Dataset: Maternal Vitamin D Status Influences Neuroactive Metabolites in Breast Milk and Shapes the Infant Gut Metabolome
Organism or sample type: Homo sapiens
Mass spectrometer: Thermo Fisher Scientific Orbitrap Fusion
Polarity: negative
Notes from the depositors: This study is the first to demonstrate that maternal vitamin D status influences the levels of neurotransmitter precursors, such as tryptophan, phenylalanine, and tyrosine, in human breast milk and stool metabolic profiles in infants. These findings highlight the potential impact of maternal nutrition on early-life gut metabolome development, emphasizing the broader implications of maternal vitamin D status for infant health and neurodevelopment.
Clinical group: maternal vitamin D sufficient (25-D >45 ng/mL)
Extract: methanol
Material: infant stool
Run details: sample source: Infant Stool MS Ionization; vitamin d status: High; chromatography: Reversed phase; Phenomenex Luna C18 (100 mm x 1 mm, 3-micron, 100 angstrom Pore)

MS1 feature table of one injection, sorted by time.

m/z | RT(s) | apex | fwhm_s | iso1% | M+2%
112.9855 | 1605 | 6.6e4 | 13 | - | -
117.0192 | 1605 | 3.9e4 | 3 | - | -
117.9286 | 1605 | 2.9e4 | 5 | - | -
362.9556 | 1606 | 2.2e4 | 9 | - | -
362.9825 | 1606 | 2.1e4 | 6 | - | -
132.9234 | 1608 | 2.9e4 | 46 | - | -
618.4846 | 1608 | 2.1e4 | 2 | - | -
117.9286 | 1608 | 2.8e4 | 2 | - | -
271.2280 | 1610 | 2.3e4 | 5 | 21 | -
202.0714 | 1610 | 2.1e4 | 3 | - | -
362.9830 | 1610 | 1.8e4 | 4 | - | -
115.9206 | 1611 | 7.1e4 | 2 | - | -
100.9335 | 1613 | 5.9e4 | 4 | - | -
202.0717 | 1613 | 2.1e4 | 3 | - | -
115.9206 | 1613 | 5.3e4 | 4 | - | -
144.9234 | 1616 | 9.5e4 | 3 | - | -
100.9335 | 1616 | 6.9e4 | 5 | - | -
112.9855 | 1616 | 4.7e4 | 11 | - | -
117.9286 | 1616 | 3.3e4 | 5 | - | -
362.9824 | 1616 | 1.9e4 | 11 | - | -
178.8429 | 1617 | 1.9e4 | 7 | - | -
473.2378 | 1618 | 2.2e4 | 4 | - | -
202.0717 | 1618 | 2.1e4 | 3 | - | -
134.8946 | 1620 | 9.2e4 | 5 | - | -
144.9234 | 1620 | 7.8e4 | 3 | - | -
115.9206 | 1621 | 8.0e4 | 5 | - | -
327.1266 | 1621 | 5.5e4 | 7 | - | -
136.8917 | 1621 | 3.8e4 | 8 | - | -
117.9286 | 1621 | 2.9e4 | 9 | - | -
511.2889 | 1621 | 2.8e4 | 6 | 34 | -
445.3074 | 1621 | 2.6e4 | 8 | - | -
176.8433 | 1621 | 2.4e4 | 10 | - | -
144.9234 | 1623 | 1.0e5 | 6 | - | -
134.8946 | 1623 | 7.7e4 | 4 | - | -
100.9335 | 1623 | 7.1e4 | 8 | - | -
158.0823 | 1623 | 6.9e4 | 15 | - | -
362.9556 | 1623 | 2.2e4 | 14 | - | -
202.0711 | 1626 | 1.9e4 | 6 | - | -
112.9855 | 1629 | 4.4e4 | 6 | - | -
617.4816 | 1632 | 3.9e4 | 4 | - | -
362.9828 | 1632 | 2.0e4 | 8 | - | -
362.9559 | 1632 | 2.3e4 | 7 | - | -
112.9855 | 1634 | 3.5e4 | 3 | - | -
202.0716 | 1634 | 2.0e4 | 2 | - | -
100.9335 | 1635 | 5.4e4 | 4 | - | -
144.9234 | 1637 | 1.0e5 | 4 | - | -
100.9335 | 1637 | 7.4e4 | 5 | - | -
112.9855 | 1637 | 5.0e4 | 4 | - | -
132.9234 | 1637 | 3.1e4 | 33 | - | -
576.9556 | 1637 | 3.0e4 | 4 | - | -
443.3013 | 1637 | 4.2e4 | 3 | - | -
362.9557 | 1637 | 3.5e4 | 8 | - | -
327.2327 | 1637 | 2.3e4 | 6 | 23 | -
463.9665 | 1637 | 2.2e4 | 4 | - | -
202.0713 | 1638 | 1.8e4 | 7 | - | -
112.9855 | 1640 | 3.5e4 | 5 | - | -
100.9335 | 1641 | 5.2e4 | 4 | - | -
202.0698 | 1641 | 1.8e4 | 11 | - | -
115.9206 | 1644 | 8.0e4 | 5 | - | -
100.9335 | 1644 | 5.8e4 | 2 | - | -
112.9855 | 1644 | 5.0e4 | 9 | - | -
519.3907 | 1644 | 3.9e4 | 6 | 29 | -
617.4816 | 1644 | 3.9e4 | 6 | - | -
134.8946 | 1644 | 3.5e4 | 7 | - | -
202.0715 | 1645 | 2.0e4 | 5 | - | -
115.9206 | 1646 | 7.9e4 | 12 | - | -
362.9559 | 1646 | 2.6e4 | 5 | - | -
362.9578 | 1646 | 2.0e4 | 5 | - | -
100.9335 | 1647 | 6.2e4 | 5 | - | -
132.9234 | 1647 | 2.7e4 | 3 | - | -
362.9822 | 1647 | 2.5e4 | 7 | - | -
202.0718 | 1648 | 2.8e4 | 3 | - | -
202.0711 | 1651 | 2.3e4 | 4 | - | -
100.9335 | 1651 | 6.3e4 | 4 | - | -
576.9556 | 1651 | 4.3e4 | 3 | - | -
362.9827 | 1651 | 3.1e4 | 6 | - | -
365.2459 | 1651 | 2.7e4 | 9 | 22 | 39
353.1421 | 1651 | 2.0e4 | 4 | - | -
429.1947 | 1651 | 1.9e4 | 4 | - | -
375.2749 | 1651 | 1.8e4 | 11 | 25 | -
202.0840 | 1652 | 3.6e4 | 3 | - | -
362.9560 | 1652 | 3.2e4 | 12 | - | -
362.9833 | 1654 | 3.2e4 | 4 | - | -
202.0846 | 1654 | 2.6e4 | 6 | - | -
112.9855 | 1654 | 4.6e4 | 2 | - | -
144.9234 | 1655 | 8.0e4 | 4 | - | -
100.9335 | 1656 | 4.0e4 | 2 | - | -
202.0714 | 1657 | 2.6e4 | 3 | - | -
296.9777 | 1658 | 2.7e4 | 5 | - | -
362.9825 | 1658 | 2.1e4 | 6 | - | -
112.9855 | 1659 | 3.5e4 | 3 | - | -
100.9335 | 1662 | 6.4e4 | 6 | - | -
112.9855 | 1662 | 3.8e4 | 4 | - | -
134.8946 | 1664 | 3.1e4 | 8 | - | -
471.2421 | 1665 | 1.0e5 | 4 | - | -
144.9234 | 1665 | 8.7e4 | 11 | - | -
115.9206 | 1665 | 8.6e4 | 10 | - | -
158.0823 | 1665 | 7.2e4 | 3 | - | -
576.9556 | 1665 | 4.7e4 | 4 | 9 | -
362.9557 | 1665 | 3.7e4 | 4 | - | -
132.9234 | 1665 | 3.1e4 | 27 | - | -
362.9822 | 1665 | 2.9e4 | 9 | - | -
117.0192 | 1665 | 2.8e4 | 4 | - | -
364.9740 | 1665 | 2.6e4 | 4 | - | -
117.9286 | 1665 | 2.2e4 | 20 | 8 | -
403.1580 | 1665 | 2.2e4 | 4 | 23 | -
618.4840 | 1665 | 1.9e4 | 6 | - | -
202.0715 | 1666 | 2.4e4 | 5 | - | -
100.9335 | 1666 | 6.5e4 | 6 | - | -
362.9824 | 1666 | 2.5e4 | 21 | - | -
576.9556 | 1670 | 3.0e4 | 3 | - | -
112.9855 | 1670 | 4.3e4 | 4 | - | -
202.0846 | 1671 | 1.8e4 | 4 | - | -
471.2420 | 1674 | 6.6e4 | 3 | - | -
202.0847 | 1676 | 2.0e4 | 8 | - | -
100.9335 | 1676 | 5.1e4 | 6 | - | -
202.0713 | 1676 | 2.6e4 | 3 | - | -
117.0192 | 1676 | 1.9e4 | 4 | - | -
144.9234 | 1677 | 6.8e4 | 6 | - | -
115.9206 | 1677 | 6.2e4 | 5 | - | -
100.9335 | 1678 | 6.5e4 | 2 | - | -
117.0193 | 1679 | 3.0e4 | 2 | - | -
213.9826 | 1679 | 1.9e4 | 2 | - | -
100.9335 | 1681 | 5.5e4 | 2 | - | -
362.9557 | 1681 | 3.0e4 | 14 | - | -
158.0823 | 1682 | 5.1e4 | 4 | - | -
117.0192 | 1682 | 3.0e4 | 2 | - | -
178.8404 | 1682 | 2.7e4 | 8 | - | -
144.9234 | 1684 | 9.8e4 | 5 | - | -
100.9335 | 1684 | 6.9e4 | 2 | - | -
136.8917 | 1684 | 6.3e4 | 6 | - | -
178.8430 | 1684 | 5.2e4 | 4 | - | -
176.8434 | 1684 | 4.3e4 | 9 | - | -
617.4816 | 1684 | 4.1e4 | 11 | - | -
429.2131 | 1684 | 3.8e4 | 6 | 24 | -
519.3907 | 1684 | 3.2e4 | 6 | 40 | -
362.9828 | 1684 | 2.9e4 | 10 | - | -
180.8401 | 1684 | 2.3e4 | 9 | - | -
135.8947 | 1684 | 2.1e4 | 6 | - | -
279.2329 | 1684 | 1.9e4 | 3 | - | -
202.0844 | 1685 | 1.8e4 | 19 | - | -
134.8946 | 1687 | 1.0e5 | 7 | - | -
116.9286 | 1687 | 8.9e4 | 2 | - | -
100.9335 | 1690 | 5.3e4 | 2 | - | -
117.0192 | 1690 | 2.3e4 | 6 | - | -
162.9824 | 1691 | 1.8e4 | 3 | - | -
158.0823 | 1692 | 4.1e4 | 7 | - | -
618.4840 | 1692 | 1.9e4 | 4 | - | -
134.8946 | 1694 | 9.9e4 | 6 | - | -
362.9820 | 1694 | 2.2e4 | 8 | - | -
100.9335 | 1694 | 6.5e4 | 2 | - | -
213.9826 | 1694 | 2.2e4 | 3 | - | -
202.0716 | 1697 | 2.2e4 | 4 | - | -
144.9234 | 1698 | 8.5e4 | 3 | - | -
100.9335 | 1698 | 6.6e4 | 4 | - | -
115.9206 | 1698 | 6.8e4 | 5 | - | -
576.9556 | 1698 | 6.2e4 | 2 | 11 | -
136.8917 | 1698 | 2.8e4 | 8 | - | -
158.0823 | 1699 | 6.9e4 | 2 | - | -
117.0192 | 1699 | 3.7e4 | 3 | - | -
162.9824 | 1699 | 2.0e4 | 6 | - | -
202.0716 | 1702 | 2.1e4 | 4 | - | -
100.9335 | 1702 | 5.5e4 | 2 | - | -
362.9554 | 1702 | 3.7e4 | 3 | - | -
471.2422 | 1702 | 2.6e4 | 4 | 27 | -
318.9686 | 1702 | 2.1e4 | 4 | - | -
115.9206 | 1703 | 6.2e4 | 2 | - | -
100.9335 | 1703 | 4.7e4 | 2 | - | -
362.9560 | 1704 | 3.1e4 | 10 | - | -
202.0716 | 1705 | 2.2e4 | 3 | - | -
202.0847 | 1705 | 2.1e4 | 15 | - | -
362.9827 | 1706 | 2.5e4 | 13 | - | -
576.9556 | 1706 | 5.3e4 | 4 | - | -
116.9284 | 1707 | 1.2e5 | 12 | - | -
115.9206 | 1707 | 6.3e4 | 6 | - | -
296.9777 | 1707 | 2.1e4 | 4 | - | -
100.9335 | 1707 | 5.0e4 | 5 | - | -
100.9335 | 1709 | 5.0e4 | 4 | - | -
112.9855 | 1709 | 2.7e4 | 6 | - | -
362.9838 | 1709 | 2.0e4 | 5 | - | -
144.9234 | 1710 | 6.3e4 | 2 | - | -
117.0192 | 1710 | 2.2e4 | 2 | - | -
144.0666 | 1710 | 1.9e4 | 3 | - | -
462.9631 | 1711 | 9.8e4 | 2 | - | -
116.9285 | 1711 | 8.6e4 | 4 | - | -
617.4816 | 1711 | 3.5e4 | 2 | 43 | -
519.3907 | 1711 | 2.2e4 | 2 | - | -
576.9556 | 1713 | 5.8e4 | 3 | - | -
116.9284 | 1716 | 7.7e4 | 7 | - | -
144.9234 | 1716 | 7.5e4 | 4 | - | -
100.9335 | 1716 | 6.2e4 | 2 | - | -
362.9839 | 1716 | 2.9e4 | 5 | - | -
362.9558 | 1716 | 2.2e4 | 10 | - | -
117.0192 | 1717 | 2.4e4 | 5 | - | -
112.9855 | 1717 | 2.4e4 | 4 | - | -
202.0718 | 1718 | 2.2e4 | 3 | - | -
115.9206 | 1719 | 5.8e4 | 4 | - | -
362.9822 | 1719 | 3.2e4 | 9 | - | -
144.0666 | 1719 | 1.8e4 | 2 | - | -
202.0713 | 1720 | 2.2e4 | 4 | - | -
202.0853 | 1720 | 2.0e4 | 3 | - | -
116.9284 | 1721 | 7.9e4 | 2 | - | -
576.9556 | 1721 | 7.2e4 | 6 | 16 | -
116.9284 | 1722 | 7.3e4 | 2 | - | -
100.9335 | 1722 | 5.2e4 | 5 | - | -
202.0711 | 1722 | 2.6e4 | 8 | - | -
362.9556 | 1723 | 3.2e4 | 8 | - | -
117.0192 | 1723 | 1.9e4 | 3 | - | -
202.0844 | 1724 | 1.9e4 | 17 | - | -
116.9284 | 1725 | 7.5e4 | 3 | - | -
296.9777 | 1725 | 2.1e4 | 2 | - | -
418.9732 | 1725 | 2.0e4 | 2 | - | -
202.0845 | 1726 | 1.9e4 | 5 | - | -
144.9234 | 1728 | 8.9e4 | 2 | - | -
100.9335 | 1728 | 7.7e4 | 1 | - | -
117.0192 | 1728 | 3.5e4 | 2 | - | -
112.9855 | 1728 | 3.3e4 | 2 | - | -
344.9786 | 1728 | 1.8e4 | 2 | - | -
116.9284 | 1728 | 9.3e4 | 3 | - | -
462.9631 | 1728 | 8.9e4 | 4 | 11 | -
576.9556 | 1728 | 6.3e4 | 3 | - | -
134.8946 | 1728 | 4.8e4 | 13 | - | -
158.0823 | 1728 | 4.2e4 | 2 | - | -
617.4816 | 1729 | 3.3e4 | 4 | - | -
296.9778 | 1729 | 2.6e4 | 2 | - | -
418.9731 | 1729 | 2.2e4 | 3 | - | -
202.0709 | 1729 | 2.2e4 | 4 | - | -
116.9284 | 1730 | 9.5e4 | 4 | - | -
362.9559 | 1730 | 4.5e4 | 4 | - | -
112.9855 | 1730 | 3.7e4 | 2 | - | -
117.0192 | 1730 | 2.8e4 | 2 | - | -
144.0666 | 1730 | 2.2e4 | 2 | - | -
115.9206 | 1732 | 4.6e4 | 5 | - | -
202.0711 | 1732 | 2.0e4 | 3 | - | -
576.9556 | 1734 | 5.8e4 | 4 | - | -
202.0711 | 1735 | 2.6e4 | 6 | - | -
116.9284 | 1736 | 5.7e4 | 4 | - | -
134.8946 | 1736 | 4.6e4 | 4 | - | -
100.9335 | 1736 | 5.5e4 | 2 | - | -
117.0192 | 1736 | 2.1e4 | 2 | - | -
202.0716 | 1737 | 2.4e4 | 5 | - | -
116.9284 | 1739 | 6.9e4 | 3 | - | -
100.9335 | 1739 | 6.0e4 | 2 | - | -
115.9206 | 1740 | 5.8e4 | 3 | - | -
144.9234 | 1741 | 7.8e4 | 2 | - | -
100.9335 | 1741 | 6.3e4 | 2 | - | -
158.0823 | 1741 | 3.5e4 | 4 | - | -
112.9855 | 1741 | 3.3e4 | 2 | - | -
117.0192 | 1741 | 3.1e4 | 1 | - | -
132.9234 | 1741 | 2.2e4 | 6 | - | -
144.0666 | 1741 | 1.9e4 | 2 | - | -
462.9631 | 1742 | 7.9e4 | 6 | - | -
116.9284 | 1742 | 6.1e4 | 5 | - | -
576.9556 | 1742 | 5.5e4 | 2 | 12 | -
617.4816 | 1742 | 5.3e4 | 2 | 35 | -
134.8946 | 1742 | 4.8e4 | 3 | - | -
362.9559 | 1742 | 3.0e4 | 8 | - | -
296.9777 | 1742 | 2.8e4 | 2 | - | -
519.3909 | 1742 | 2.4e4 | 2 | - | -
576.9556 | 1746 | 5.3e4 | 9 | - | -
296.9777 | 1746 | 2.4e4 | 5 | - | -
116.9285 | 1749 | 7.9e4 | 4 | - | -
115.9206 | 1749 | 6.3e4 | 6 | - | -
362.9558 | 1749 | 3.0e4 | 8 | - | -
362.9845 | 1749 | 2.8e4 | 5 | - | -
100.9335 | 1749 | 5.7e4 | 4 | - | -
112.9855 | 1749 | 2.0e4 | 8 | - | -
362.9821 | 1750 | 2.7e4 | 4 | - | -
117.0192 | 1750 | 2.5e4 | 5 | - | -
134.8946 | 1751 | 1.0e5 | 4 | - | -
116.9284 | 1752 | 6.2e4 | 2 | - | -
100.9335 | 1752 | 8.5e4 | 3 | - | -
158.0823 | 1753 | 2.7e4 | 8 | - | -
115.9206 | 1755 | 7.2e4 | 2 | - | -
176.8433 | 1755 | 4.2e4 | 6 | - | -
100.9335 | 1757 | 8.1e4 | 2 | - | -
116.9284 | 1757 | 7.6e4 | 5 | - | -
144.9234 | 1757 | 9.8e4 | 2 | - | -
178.8429 | 1757 | 4.7e4 | 13 | - | -
194.9059 | 1757 | 3.9e4 | 10 | - | -
178.8404 | 1757 | 3.9e4 | 19 | - | -
132.9234 | 1757 | 3.1e4 | 14 | - | -
362.9563 | 1757 | 2.2e4 | 2 | - | -
136.8916 | 1757 | 8.4e4 | 9 | - | -
511.4733 | 1757 | 3.5e4 | 7 | 42 | -
439.3063 | 1757 | 3.4e4 | 6 | 29 | -
299.2590 | 1757 | 3.1e4 | 7 | 23 | -
325.1840 | 1757 | 2.1e4 | 4 | 28 | -
586.5310 | 1757 | 1.8e4 | 5 | - | -
202.0848 | 1758 | 1.9e4 | 11 | - | -
202.0709 | 1759 | 1.9e4 | 4 | - | -
100.9335 | 1759 | 5.6e4 | 3 | - | -
117.0192 | 1759 | 1.9e4 | 2 | - | -
116.9284 | 1761 | 8.0e4 | 2 | - | -
585.5280 | 1761 | 5.1e4 | 4 | 35 | -
376.2965 | 1761 | 2.8e4 | 9 | - | -
325.1839 | 1761 | 1.8e4 | 2 | 16 | -
429.2131 | 1762 | 8.1e4 | 4 | - | -
100.9335 | 1763 | 5.8e4 | 2 | - | -
202.0714 | 1763 | 2.1e4 | 4 | - | -
116.9284 | 1764 | 1.2e5 | 2 | - | -
115.9206 | 1764 | 9.7e4 | 4 | - | -
136.8916 | 1764 | 8.3e4 | 7 | - | -
462.9632 | 1764 | 7.8e4 | 2 | 12 | -
353.1634 | 1764 | 7.3e4 | 4 | - | -
176.8433 | 1764 | 5.6e4 | 5 | - | -
576.9557 | 1764 | 5.0e4 | 2 | - | -
180.8400 | 1764 | 3.7e4 | 5 | - | -
158.0823 | 1764 | 3.0e4 | 2 | - | -
135.8947 | 1764 | 3.0e4 | 4 | - | -
132.9234 | 1764 | 2.9e4 | 7 | - | -
296.9777 | 1764 | 2.6e4 | 2 | - | -
344.9786 | 1764 | 1.8e4 | 2 | - | -
117.0192 | 1764 | 3.2e4 | 2 | - | -
112.9855 | 1764 | 2.6e4 | 2 | - | -
144.9234 | 1767 | 1.2e5 | 2 | - | -
100.9335 | 1767 | 8.9e4 | 2 | - | -
158.0823 | 1767 | 3.4e4 | 2 | - | -
116.9284 | 1767 | 8.6e4 | 3 | - | -
115.9206 | 1767 | 6.1e4 | 7 | - | -
362.9557 | 1767 | 3.4e4 | 5 | - | -
100.9335 | 1772 | 8.8e4 | 3 | - | -
509.3618 | 1772 | 2.4e4 | 5 | - | -
158.0822 | 1773 | 2.7e4 | 3 | - | -
202.0714 | 1773 | 2.4e4 | 3 | - | -
296.9777 | 1773 | 2.1e4 | 3 | - | -
100.9335 | 1775 | 9.9e4 | 2 | - | -
117.0192 | 1775 | 2.9e4 | 2 | - | -
112.9855 | 1775 | 2.3e4 | 5 | - | -
462.9632 | 1777 | 7.4e4 | 7 | - | -
576.9557 | 1777 | 7.3e4 | 6 | - | -
379.1791 | 1777 | 6.7e4 | 11 | 20 | -
158.0823 | 1777 | 2.8e4 | 3 | - | -
318.9685 | 1777 | 1.8e4 | 6 | - | -
519.3907 | 1777 | 1.2e5 | 11 | - | -
116.9284 | 1777 | 1.0e5 | 2 | - | -
375.2932 | 1777 | 9.9e4 | 10 | 23 | -
115.9206 | 1777 | 9.6e4 | 3 | - | -
618.4841 | 1777 | 8.8e4 | 11 | - | -
429.2132 | 1777 | 8.6e4 | 16 | 22 | 6
132.9234 | 1777 | 3.7e4 | 6 | - | -
612.5466 | 1777 | 2.7e4 | 10 | 18 | -
135.8947 | 1777 | 2.4e4 | 15 | - | -
439.3063 | 1779 | 2.5e4 | 10 | - | -
563.5040 | 1780 | 8.7e4 | 7 | 37 | 10
611.5436 | 1780 | 6.7e4 | 9 | - | -
100.9335 | 1781 | 1.1e5 | 2 | - | -
194.9059 | 1781 | 5.1e4 | 11 | - | -
158.0823 | 1781 | 3.9e4 | 3 | - | -
117.0192 | 1781 | 3.9e4 | 2 | - | -
362.9827 | 1781 | 3.7e4 | 3 | - | -
383.1717 | 1781 | 2.9e4 | 11 | - | -
112.9855 | 1781 | 2.5e4 | 2 | - | -
231.9317 | 1781 | 2.2e4 | 11 | - | -
115.9206 | 1781 | 8.2e4 | 4 | - | -
520.3935 | 1781 | 3.5e4 | 11 | - | -
144.9234 | 1784 | 1.0e5 | 2 | - | -
100.9335 | 1784 | 6.9e4 | 3 | - | -
116.9284 | 1784 | 8.9e4 | 4 | - | -
176.8433 | 1784 | 5.0e4 | 13 | - | -
383.1780 | 1784 | 3.2e4 | 11 | - | -
362.9823 | 1784 | 3.1e4 | 2 | - | -
296.9777 | 1784 | 2.2e4 | 4 | - | -
318.9904 | 1784 | 2.0e4 | 6 | - | -
144.9234 | 1785 | 1.1e5 | 2 | - | -
100.9335 | 1785 | 9.0e4 | 2 | - | -
362.9557 | 1785 | 3.2e4 | 7 | - | -
202.0844 | 1786 | 2.0e4 | 15 | - | -
100.9335 | 1787 | 1.0e5 | 3 | - | -
115.9206 | 1787 | 1.0e5 | 3 | - | -
202.0716 | 1787 | 2.3e4 | 5 | - | -
117.0192 | 1788 | 2.7e4 | 3 | - | -
112.9855 | 1788 | 2.4e4 | 3 | - | -
116.9284 | 1789 | 6.0e4 | 5 | - | -
364.9740 | 1789 | 2.5e4 | 2 | - | -
115.9206 | 1790 | 4.9e4 | 3 | - | -
202.0715 | 1791 | 2.0e4 | 1 | - | -
576.9556 | 1793 | 9.2e4 | 3 | 10 | -
115.9206 | 1793 | 6.8e4 | 4 | - | -
362.9820 | 1793 | 4.1e4 | 2 | - | -
158.0823 | 1793 | 4.0e4 | 3 | - | -
117.0193 | 1793 | 3.2e4 | 2 | - | -
296.9777 | 1793 | 2.2e4 | 4 | - | -
318.9689 | 1793 | 1.9e4 | 8 | - | -
135.8947 | 1793 | 1.8e4 | 7 | - | -
202.0707 | 1794 | 1.9e4 | 5 | - | -
117.0192 | 1796 | 2.1e4 | 2 | - | -
144.9234 | 1798 | 6.6e4 | 8 | - | -
100.9335 | 1798 | 5.2e4 | 7 | - | -
202.0714 | 1798 | 2.3e4 | 3 | - | -
362.9825 | 1799 | 3.2e4 | 5 | - | -
117.0192 | 1799 | 3.0e4 | 2 | - | -
296.9777 | 1799 | 1.8e4 | 5 | - | -
116.9284 | 1800 | 7.5e4 | 10 | - | -
617.4817 | 1800 | 6.2e4 | 5 | 45 | -
115.9206 | 1800 | 5.4e4 | 6 | - | -
362.9560 | 1800 | 3.3e4 | 4 | - | -
576.9556 | 1800 | 6.3e4 | 5 | - | -
407.1892 | 1802 | 3.1e4 | 4 | - | -
100.9335 | 1803 | 7.0e4 | 2 | - | -
